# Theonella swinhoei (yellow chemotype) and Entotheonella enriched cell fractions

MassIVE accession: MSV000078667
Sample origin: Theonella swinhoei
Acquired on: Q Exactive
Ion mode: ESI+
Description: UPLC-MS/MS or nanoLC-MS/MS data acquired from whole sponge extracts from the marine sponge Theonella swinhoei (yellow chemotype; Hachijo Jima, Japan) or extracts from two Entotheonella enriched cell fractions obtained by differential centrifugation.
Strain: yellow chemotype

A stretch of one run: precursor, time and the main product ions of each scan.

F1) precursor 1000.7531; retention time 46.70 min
227.2004;999
255.2317;941
256.2350;158
228.2039;152
89.0603;110
113.0601;84
95.0861;57
81.0705;48
87.0446;43

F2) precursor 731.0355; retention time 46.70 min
393.2972;999
394.3012;270
233.1746;189
227.2002;151
307.2628;149
410.2719;136
276.2320;104
319.3000;93
729.4943;86
255.2322;59
291.2158;56
336.3255;56
338.3402;54
409.2703;53
272.2584;51
320.3021;47
376.3178;44
264.0647;42
308.2663;42
679.4628;41

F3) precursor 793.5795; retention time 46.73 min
117.0913;999
115.0757;908
227.2005;856
149.0234;639
175.1331;557
241.2160;525
368.2345;501
410.2712;303
171.1380;283
113.0601;270
255.2316;258
157.1223;257
133.0861;252
213.1848;238
307.2627;235
311.1641;231
233.1747;202
369.2382;136
228.2041;120
325.2739;103
242.2194;94
312.1681;89
353.2102;89
409.2696;88
135.1171;75
127.1120;74
121.1014;73
118.0947;73

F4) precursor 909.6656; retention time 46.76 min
133.0861;999
307.2630;966
227.2005;857
175.1331;855
299.0616;765
389.2231;645
149.0234;611
410.2714;564
359.0288;499
157.1224;482
225.0427;437
445.2882;405
311.2950;373
355.0684;354
233.1748;339
173.0594;335
167.0553;329
409.2644;284
285.0109;276
135.1169;272
309.2788;258
418.9939;250
390.2267;225
177.1121;210
283.2625;205
133.1014;205
147.1170;201
259.1681;198

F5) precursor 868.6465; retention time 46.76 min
227.2004;999
175.1329;765
149.0233;699
358.1956;668
133.0860;541
307.2624;391
233.1746;336
157.1222;331
359.1989;239
410.2713;234
171.1379;225
283.2629;202
299.0607;197
121.1014;167
255.2323;163
309.2799;162
173.0598;157
184.0732;151
228.2040;151
135.1167;148
621.4180;141
219.1739;140
737.4964;140
123.1173;130
225.0419;127
259.1693;123
408.2555;120
308.2661;114

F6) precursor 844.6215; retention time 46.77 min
175.1331;999
227.2004;948
307.2628;927
221.9610;825
239.9714;564
233.1744;505
418.3660;468
509.3814;360
410.2712;302
413.2667;292
228.2038;268
455.3131;267
255.2316;247
219.1735;234
299.0615;230
225.0428;220
323.2583;215
308.2663;193
427.2439;187
679.4554;174
505.3334;172
563.3741;170
409.2669;168
266.9584;163
359.0283;151
795.5419;148
411.2731;147
447.2905;146

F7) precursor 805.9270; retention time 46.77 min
413.2661;999
414.2694;642
227.2005;377
301.1408;353
175.1331;234
309.2786;191
171.1380;154
307.2628;145
302.1442;122
415.2723;120
410.2714;109
233.1746;95
184.0732;94
426.3721;87
409.2655;85
199.1692;84
337.0940;69
391.2529;67
189.0169;63
228.2040;58
469.3280;57
299.0617;54
411.3614;54
310.2827;48
355.0689;44
323.2574;41
225.0433;41

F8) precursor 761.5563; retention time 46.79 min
309.2787;999
171.1380;838
227.2005;244
310.2819;240
175.1332;104
410.2698;101
184.0734;96
172.1413;95
299.0617;79
307.2633;55
238.2528;54
252.2683;54
359.0282;46
228.2042;40
233.1747;40

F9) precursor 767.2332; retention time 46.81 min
227.2005;999
175.1330;899
233.1747;404
410.2714;360
307.2626;342
376.3182;259
199.1692;177
429.2620;170
409.2667;166
228.2040;164
171.1379;160
185.0811;142
411.2745;123
255.2319;122
319.2993;113
391.2525;106
371.2263;106
167.0339;96
283.2635;95
408.2527;87
176.1362;82
323.2573;81
426.2672;81
377.3226;79
159.1380;75
428.2455;74
264.0659;72
299.0614;71

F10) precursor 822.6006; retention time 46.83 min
227.2005;999
115.0758;778
117.0914;709
171.1380;695
309.2787;576
149.0234;557
175.1331;378
255.2316;259
133.0860;255
307.2630;245
157.1224;225
410.2712;166
299.0613;148
233.1743;139
310.2817;127
228.2040;126
359.0289;122
119.0859;109
283.2637;103
199.1692;102
163.1117;100
184.0732;98
321.1330;90
355.0703;87
225.0428;85
285.0092;84
121.1014;83
135.1171;75

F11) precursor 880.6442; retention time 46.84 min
175.1331;999
133.0861;954
149.0234;870
307.2632;861
227.2006;578
157.1225;517
299.0617;483
485.3177;412
225.0429;349
167.0557;339
173.0598;297
359.0281;296
233.1747;295
219.1742;274
486.3214;267
123.1171;257
309.2784;255
135.1169;245
133.1011;244
410.2718;238
255.2315;220
355.0688;214
323.2575;190
418.9942;190
311.2935;185
429.2522;184
163.1116;183
149.1326;183

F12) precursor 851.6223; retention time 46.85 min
149.0234;999
358.1959;541
175.1332;470
307.2631;338
133.0861;321
157.1224;261
299.0612;244
227.2003;237
403.2427;220
462.3729;195
359.0284;186
401.2236;182
233.1747;181
355.0690;161
225.0424;161
167.0341;159
199.1692;158
121.1014;157
359.1998;155
457.2869;148
123.1170;144
363.1725;135
255.2319;127
219.1741;122
429.2324;119
285.0101;112
195.0833;112
309.2780;112

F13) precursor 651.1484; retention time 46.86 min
227.2006;999
228.2039;728
229.2064;166
312.3258;126
175.1330;77

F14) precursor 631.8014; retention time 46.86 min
175.1330;999
227.2005;465
157.1224;431
233.1747;413
149.0234;406
228.2041;236
133.0861;187
390.1685;182
413.2664;127
362.1387;121
447.2922;107
338.3412;106
621.4191;103
264.0653;103
307.2632;103
389.2500;99
159.1381;94
176.1365;94
563.3759;87
505.3347;85
389.1622;85
358.1943;79
291.2126;78
195.0837;73
304.0961;67
244.2637;60
135.1169;60
199.1691;59

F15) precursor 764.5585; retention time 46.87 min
117.0913;999
115.0757;896
149.0234;500
227.2004;412
175.1330;390
171.1379;283
113.0601;264
157.1223;236
133.0861;206
309.2786;189
184.0734;153
310.2820;153
307.2629;131
410.2703;131
238.2528;130
109.1016;121
252.2685;119
393.2990;117
427.2451;115
233.1744;112
108.0861;97
376.3180;93
172.1413;90
228.2041;76
256.2628;71
299.0615;70
121.1014;67
270.2789;64

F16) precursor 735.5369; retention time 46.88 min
227.2005;999
171.1380;334
117.0913;314
115.0757;260
328.2844;205
283.2630;191
309.2786;137
228.2039;126
175.1329;121
149.0234;90
314.2687;89
157.1224;69
199.1693;69
255.2318;64
113.0601;53
133.0860;45
329.2875;44
172.1413;43
108.0861;41

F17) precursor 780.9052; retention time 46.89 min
227.2005;999
309.2786;931
393.2974;920
171.1380;873
413.2661;455
175.1330;439
310.2819;346
233.1746;200
172.1413;184
307.2633;179
228.2039;166
283.2630;149
441.2976;125
167.0340;123
299.0614;119
255.2315;113
357.0680;108
361.0255;103
301.0594;97
301.1410;95
359.0276;92
285.0094;90
355.0701;88
287.0064;85
356.0702;80
416.1466;77
360.0286;76
410.2712;76

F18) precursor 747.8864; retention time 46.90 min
413.2660;999
301.1408;221
175.1330;207
410.2712;180
227.2004;158
167.0339;117
233.1746;95
328.2843;94
577.5303;90
184.0733;79
157.1223;77
307.2628;74
224.2370;56
276.2320;49
340.2842;47
252.2683;45
396.2507;44
299.0614;44
424.2832;41
242.2477;41

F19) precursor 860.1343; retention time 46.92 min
149.0234;999
175.1330;683
133.0861;508
307.2629;367
157.1224;365
735.5817;281
469.3279;242
233.1746;235
227.2004;229
299.0616;199
413.2661;189
371.2242;186
736.5823;163
426.3729;157
225.0426;155
301.1402;131
167.0342;125
259.1699;123
173.0598;121
359.0287;119
219.1744;119
481.8205;109
121.1014;109
123.1172;107
323.2580;104
255.2319;102
135.1169;86
177.1123;86

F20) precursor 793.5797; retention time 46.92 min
117.0913;999
115.0757;987
175.1331;532
149.0234;484
227.2004;422
113.0601;327
157.1223;315
133.0861;268
307.2629;223
255.2316;217
233.1746;189
213.1847;187
368.2348;183
241.2162;155
199.1689;144
171.1381;138
410.2702;118
269.2476;104
311.1639;94
184.0733;83
299.0615;83
121.1015;78
118.0945;73
176.1364;68
173.0594;67
119.0861;66
116.0791;64
135.1170;64

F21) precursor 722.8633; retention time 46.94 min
227.2004;999
175.1330;311
228.2038;159
233.1744;129
157.1223;125
199.1692;94
307.2628;85
255.2319;81
413.2657;78
171.1380;53

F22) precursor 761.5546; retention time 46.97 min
227.2006;999
309.2787;673
171.1381;610
175.1331;417
299.0616;321
184.0735;320
359.0279;244
307.2629;227
355.0692;190
233.1748;190
410.2690;184
310.2821;168
228.2040;158
157.1224;154
285.0097;146
238.2529;132
393.2982;122
300.0621;120
225.0428;106
418.9951;104
167.0556;103
360.0290;98
424.2805;83
256.2633;82
252.2681;78
344.9755;77
301.0596;77
392.2554;77

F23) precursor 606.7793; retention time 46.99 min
175.1330;999
239.1080;849
240.1106;548
157.1223;442
227.2004;426
133.0860;390
591.5458;380
233.1744;378
429.2332;286
268.2628;220
299.0626;207
149.0235;203
225.0423;186
266.9586;183
368.1451;167
282.2789;140
167.0556;138
270.2790;132
191.0565;132
256.2635;120
171.1384;113
169.0260;110
241.1134;106
307.2629;105
323.0924;94
283.2628;90
177.1122;88
309.2785;87

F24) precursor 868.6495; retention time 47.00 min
149.0234;999
227.2006;868
175.1330;836
133.0861;584
307.2629;584
283.2628;412
157.1223;394
358.1956;359
233.1743;312
299.0612;275
363.1723;263
225.0428;209
751.4267;195
121.1013;174
311.2958;162
472.1952;159
173.0595;155
359.1989;149
289.0858;148
135.1167;145
255.2313;145
123.1171;144
184.0737;135
290.0886;135
219.1745;128
197.1537;127
259.1693;127
133.1008;126

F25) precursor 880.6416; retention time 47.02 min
133.0861;999
149.0235;923
175.1333;879
307.2633;838
157.1224;569
227.2007;509
299.0611;481
485.3168;400
225.0428;357
173.0596;301
219.1742;257
429.2570;246
355.0688;244
233.1738;243
123.1172;240
167.0556;237
309.2778;235
259.1687;225
359.0278;224
308.2653;205
135.1170;200
147.1171;188
311.2943;186
255.2318;179
285.0103;177
177.1122;176
133.1016;169
410.2718;169

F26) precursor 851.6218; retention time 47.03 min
149.0234;999
175.1332;570
307.2632;461
133.0862;456
358.1959;426
157.1224;321
227.2004;284
299.0615;237
355.0697;216
359.0280;206
403.2395;202
233.1745;198
167.0341;161
123.1170;160
225.0426;152
199.1692;147
416.1476;144
135.1169;142
121.1016;141
401.2230;140
219.1741;138
462.3743;133
429.2332;133
283.2636;129
255.2316;123
285.0093;119
195.0842;118
119.0860;112

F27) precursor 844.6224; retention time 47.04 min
307.2632;999
175.1332;826
227.2007;514
233.1741;408
413.2649;312
221.9608;305
299.0613;255
455.3120;232
323.2590;229
219.1741;214
259.1693;202
239.9715;200
418.3638;195
225.0425;179
308.2656;175
359.0284;174
177.1123;167
371.2234;151
184.0730;144
355.0694;143
255.2317;141
228.2044;140
283.2626;136
309.2751;136
410.2698;127
245.2259;117
621.4200;111
301.1415;107

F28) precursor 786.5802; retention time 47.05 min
175.1331;999
227.2005;802
307.2629;709
233.1745;526
199.1693;486
394.3008;457
393.2979;370
184.0735;309
413.2659;247
299.0613;209
171.1380;191
414.2707;190
255.2318;160
225.0428;155
323.2573;149
359.0299;141
371.2257;140
308.2664;138
219.1741;130
357.2085;129
266.9583;127
228.2035;123
737.5012;122
370.2255;112
173.0596;111
176.1362;109
167.0341;104
291.2156;103

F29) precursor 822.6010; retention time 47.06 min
227.2004;999
115.0757;867
117.0913;799
149.0234;619
309.2785;616
171.1380;587
175.1331;429
133.0861;319
307.2631;270
157.1223;242
299.0618;232
119.0858;174
184.0733;158
355.0699;153
359.0277;150
285.0091;135
219.1746;134
255.2320;131
233.1743;129
310.2816;129
225.0423;126
283.2632;119
167.0556;115
121.1013;110
228.2038;109
199.1692;105
361.0259;99
135.1170;92

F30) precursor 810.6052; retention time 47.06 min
149.0234;999
117.0913;981
115.0757;837
199.1693;769
175.1331;637
113.0601;466
227.2004;458
133.0860;362
157.1223;290
307.2631;263
233.1744;256
269.2475;235
127.1119;226
255.2319;218
171.1379;142
200.1728;130
241.2163;128
649.0565;114
416.1479;110
393.2984;102
299.0616;94
501.0201;92
121.1013;84
213.1847;82
135.1170;81
410.2732;81
177.1127;78
123.1170;76

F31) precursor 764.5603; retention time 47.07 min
117.0913;999
115.0757;867
227.2004;604
149.0234;546
255.2316;407
241.2161;391
175.1330;366
113.0601;264
157.1223;211
133.0860;193
171.1379;171
184.0733;150
238.2530;120
307.2625;119
410.2699;114
108.0861;108
233.1744;105
109.1015;98
309.2787;88
276.2319;79
118.0946;79
252.2685;76
167.0338;75
299.0615;66
283.2630;63
256.2638;63
376.3184;62
123.1171;61

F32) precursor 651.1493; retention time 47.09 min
227.2006;999
312.3259;856
228.2040;756
175.1330;606
229.2067;308
233.1747;279
157.1224;251
313.3292;236
255.2318;196
199.1694;178
256.2351;159
149.0234;128
200.1727;115
307.2633;97
264.2685;91
171.1381;84
257.2381;75
285.0095;74
176.1364;70
355.0697;66
309.2789;65
338.3414;65
291.2166;62
159.1379;60
362.1388;56
359.0280;55
299.0613;55
264.0654;51

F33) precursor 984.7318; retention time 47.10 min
227.2004;999
255.2316;446
199.1691;337
283.2631;180
228.2040;165
259.1692;158
256.2352;76
149.0234;59
225.0424;56
307.2628;52
200.1725;49
175.1329;44
359.0282;43
299.0620;41

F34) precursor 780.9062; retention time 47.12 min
393.2973;999
255.2317;979
227.2005;724
413.2660;452
175.1330;391
171.1380;315
219.1743;276
309.2786;230
233.1745;187
307.2631;177
283.2630;166
228.2040;134
167.0340;118
299.0612;112
260.1644;105
301.1411;104
310.2817;102
256.2353;100
361.0262;93
357.0676;92
301.0598;79
359.0274;78
285.0090;77
356.0699;75
355.0695;74
287.0071;71
360.0279;68
300.0619;67

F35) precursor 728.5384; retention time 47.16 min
227.2002;999
175.1330;974
167.0339;762
299.0610;479
307.2626;421
255.2319;391
157.1224;387
233.1741;385
358.1961;341
359.0272;340
418.9940;317
357.2074;142
712.5159;138
344.9765;130
167.0555;125
264.2689;105
225.0430;99
285.0092;99
360.0298;98
355.0672;98
278.2469;86
173.1175;79
159.1378;79
184.0742;79
259.1702;79
375.2158;78
228.2038;75
195.0823;74

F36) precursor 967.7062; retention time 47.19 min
259.1692;999
357.2094;598
356.2121;520
299.0616;420
359.0285;338
227.2002;306
307.2632;297
572.1904;255
338.1945;244
225.0427;237
555.1884;234
355.0706;216
260.1730;209
285.0089;204
149.0234;198
219.1743;196
375.2210;195
374.2226;173
177.1638;172
339.1976;167
255.2318;151
418.9949;144
336.1751;143
358.2125;142
219.1013;141
167.0554;139
203.1069;135
173.0599;127

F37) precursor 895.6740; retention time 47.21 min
255.2317;999
227.2005;976
256.2349;236
228.2037;204

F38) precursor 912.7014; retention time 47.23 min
227.2004;999
255.2316;933
256.2349;160
228.2038;147

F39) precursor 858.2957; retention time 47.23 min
469.3288;999
413.2662;891
307.2629;364
301.1408;343
227.2005;327
233.1743;225
470.3329;215
414.2698;176
255.2315;160
299.0614;155
426.3729;146
735.5798;136
219.1746;135
259.1698;132
323.2579;128
228.2036;127
447.1525;111
357.2085;108
225.0432;102
329.1720;99
738.4057;98
359.0277;93
723.3926;92
199.1693;77
308.2662;76
466.3667;74
465.3633;72
371.2246;70

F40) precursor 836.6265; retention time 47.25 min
307.2628;999
175.1332;816
227.2008;677
299.0617;624
355.0699;587
359.0285;530
418.9954;494
285.0092;441
233.1743;416
225.0427;390
219.1742;312
255.2318;283
356.0697;246
413.2684;243
184.0732;230
360.0287;229
300.0623;218
323.2586;217
309.2773;216
358.1955;205
344.9737;196
445.2546;196
308.2666;193
223.0618;180
173.0596;162
312.3255;162
357.2086;153
177.1121;151

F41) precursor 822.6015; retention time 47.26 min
227.2005;999
115.0757;863
117.0913;833
149.0234;610
175.1330;478
133.0861;335
171.1380;290
157.1224;267
307.2629;266
283.2628;255
299.0620;227
309.2788;216
359.0276;200
119.0859;200
225.0429;160
219.1743;157
184.0731;149
233.1741;138
468.4422;138
355.0692;136
285.0095;131
255.2314;125
228.2042;114
197.1530;104
123.1171;99
121.1015;98
167.0556;96
361.0262;94

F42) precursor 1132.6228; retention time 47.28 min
212.1028;999
258.1081;754
487.2148;698
340.1606;604
259.1685;556
259.0912;513
316.1651;389
243.1085;339
276.1186;289
355.1247;268
453.1617;256
370.2091;248
323.1332;248
241.0816;246
429.2496;235
167.0818;235
247.1435;228
261.1591;224
470.1887;212
229.1306;209
334.1762;204
373.1346;196
299.1698;193
415.2316;192
195.0771;188
356.1072;186
425.1676;184
416.1481;184

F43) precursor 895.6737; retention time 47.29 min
227.2004;999
255.2316;913
256.2350;167
228.2038;149

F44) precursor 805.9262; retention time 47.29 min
413.2661;999
414.2693;583
301.1409;317
227.2005;158
199.1693;157
307.2628;149
175.1330;129
415.2713;106
302.1441;105
309.2784;85
415.1423;70
171.1379;68
184.0733;62
233.1742;58
357.2092;55
471.2365;53
283.2633;51
295.9977;48
189.0174;46
299.0614;43
527.3005;43
171.0056;42

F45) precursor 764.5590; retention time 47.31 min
117.0913;999
115.0757;893
255.2318;777
227.2005;537
175.1330;402
149.0234;368
241.2161;358
113.0601;283
157.1224;222
133.0860;205
238.2528;191
171.1379;173
213.1848;170
184.0734;160
252.2684;132
307.2631;112
109.1016;111
108.0861;108
256.2349;104
309.2783;104
233.1744;99
256.2635;85
121.1014;74
410.2683;73
392.2565;68
376.3197;66
270.2793;66
116.0789;66

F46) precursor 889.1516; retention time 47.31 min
175.1331;999
133.0861;811
149.0234;792
341.2363;733
307.2628;685
359.0289;600
299.0614;567
157.1222;505
225.0427;436
259.1694;430
219.1746;417
312.3257;384
233.1747;355
173.0601;304
227.1999;260
285.0089;251
167.0556;241
123.1172;228
357.2085;221
355.0694;216
308.2665;206
359.2469;205
133.1011;182
239.0914;181
368.1421;180
147.1170;174
149.1329;169
447.1486;164

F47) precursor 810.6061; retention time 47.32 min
149.0235;999
117.0914;878
115.0758;800
175.1331;555
113.0602;400
227.2007;356
133.0862;308
233.1746;270
307.2629;265
157.1225;261
199.1694;255
127.1120;229
171.1381;113
255.2320;107
283.2629;97
649.0564;96
357.2092;94
184.0733;94
501.0169;84
299.0623;81
123.1172;79
328.2852;75
167.0343;72
121.1014;71
135.1167;70
225.0428;67
309.2796;66
185.1537;66

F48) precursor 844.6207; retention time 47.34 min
307.2631;999
175.1331;904
357.2101;563
219.1743;493
619.3698;484
356.2123;462
233.1745;452
413.2660;433
227.2003;415
724.3969;401
323.0935;393
299.0611;320
455.3138;300
312.3262;285
578.2512;265
225.0427;241
338.1909;230
339.1978;223
725.3945;218
418.3651;217
323.2586;214
337.1804;212
195.0834;197
695.3981;196
211.9764;187
447.1508;185
795.5444;182
359.0284;180

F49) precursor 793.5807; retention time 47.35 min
117.0913;999
115.0757;898
149.0234;796
175.1330;524
113.0601;304
157.1224;286
133.0861;250
368.2344;240
227.2004;211
307.2630;199
233.1745;185
167.0343;118
311.1637;95
283.2631;81
171.1380;81
184.0733;78
299.0619;75
118.0946;75
119.0859;71
410.2710;69
121.1015;69
237.1140;65
176.1364;63
369.2384;62
173.0596;61
123.1171;60
309.2782;60
312.3268;59

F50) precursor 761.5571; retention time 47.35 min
227.2006;999
184.0734;672
309.2787;579
171.1380;476
175.1331;448
238.2528;381
299.0617;304
410.2671;299
252.2685;284
591.5467;274
307.2629;258
256.2629;246
424.2812;218
393.2984;217
359.0280;202
392.2568;191
157.1223;189
270.2786;175
406.2713;173
233.1745;169
355.0697;165
340.2849;157
228.2042;157
225.0425;146
357.2090;143
285.0094;139
300.0620;122
310.2811;121

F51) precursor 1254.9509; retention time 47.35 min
415.1749;999
471.2375;598
527.3005;465
163.1116;462
113.0601;335
219.1743;317
416.1781;252
472.2417;220
107.0495;189
528.3038;181
351.1263;163
89.0604;160
563.2284;160
149.0599;153
259.1692;140
95.0861;120
564.2277;95
105.0340;83
675.3521;83
619.2910;80
205.1222;77
159.0801;72
149.0236;66
133.0861;65
267.1224;65
410.2731;65
365.1944;65
916.4605;63
